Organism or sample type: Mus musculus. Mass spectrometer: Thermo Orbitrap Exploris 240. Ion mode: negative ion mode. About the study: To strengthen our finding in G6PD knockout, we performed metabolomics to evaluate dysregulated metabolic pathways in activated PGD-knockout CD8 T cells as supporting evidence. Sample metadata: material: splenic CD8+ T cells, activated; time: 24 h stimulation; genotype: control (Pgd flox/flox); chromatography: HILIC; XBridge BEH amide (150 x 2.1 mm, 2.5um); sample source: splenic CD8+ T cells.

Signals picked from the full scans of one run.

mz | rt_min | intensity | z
236.953 | 14.33 | 3.6e4 | -
96.971 | 14.36 | 5.5e4 | -
154.947 | 14.40 | 4.8e4 | -
172.958 | 14.43 | 3.2e5 | -
196.994 | 14.43 | 8.5e4 | -
293.136 | 14.43 | 3.7e4 | -
313.138 | 14.46 | 4.6e4 | -
114.980 | 14.49 | 2.9e5 | -
160.950 | 14.49 | 2.8e5 | -
158.970 | 14.53 | 4.6e5 | -
192.958 | 14.53 | 3.3e5 | -
119.017 | 14.53 | 2.5e5 | -
127.897 | 14.56 | 6.4e4 | -
114.936 | 14.61 | 1.5e5 | -
156.986 | 14.61 | 9.4e4 | -
78.959 | 14.66 | 3.9e5 | -
227.691 | 14.66 | 4.9e4 | -
192.958 | 14.69 | 7.1e5 | 1
123.902 | 14.69 | 5.1e5 | -
160.949 | 14.69 | 3.7e5 | 1
112.986 | 14.69 | 2.9e5 | -
232.903 | 14.69 | 1.1e5 | -
310.880 | 14.71 | 5.6e4 | -
121.030 | 14.78 | 3.8e5 | -
116.935 | 14.78 | 5.9e4 | -
95.980 | 14.78 | 5.9e4 | -
368.834 | 14.78 | 5.6e4 | -
274.903 | 14.80 | 4.1e4 | -
196.926 | 14.83 | 1.7e5 | -
370.804 | 14.83 | 4.7e4 | -
160.949 | 14.85 | 4.3e5 | -
156.986 | 14.85 | 1.9e5 | -
232.893 | 14.85 | 6.9e4 | -
193.957 | 14.85 | 3.7e4 | -
157.001 | 14.85 | 3.5e4 | -
330.880 | 14.87 | 3.7e5 | -
288.869 | 14.87 | 7.5e4 | -
196.945 | 14.87 | 6.7e4 | -
368.911 | 14.89 | 6.3e4 | -
286.880 | 14.89 | 6.0e4 | -
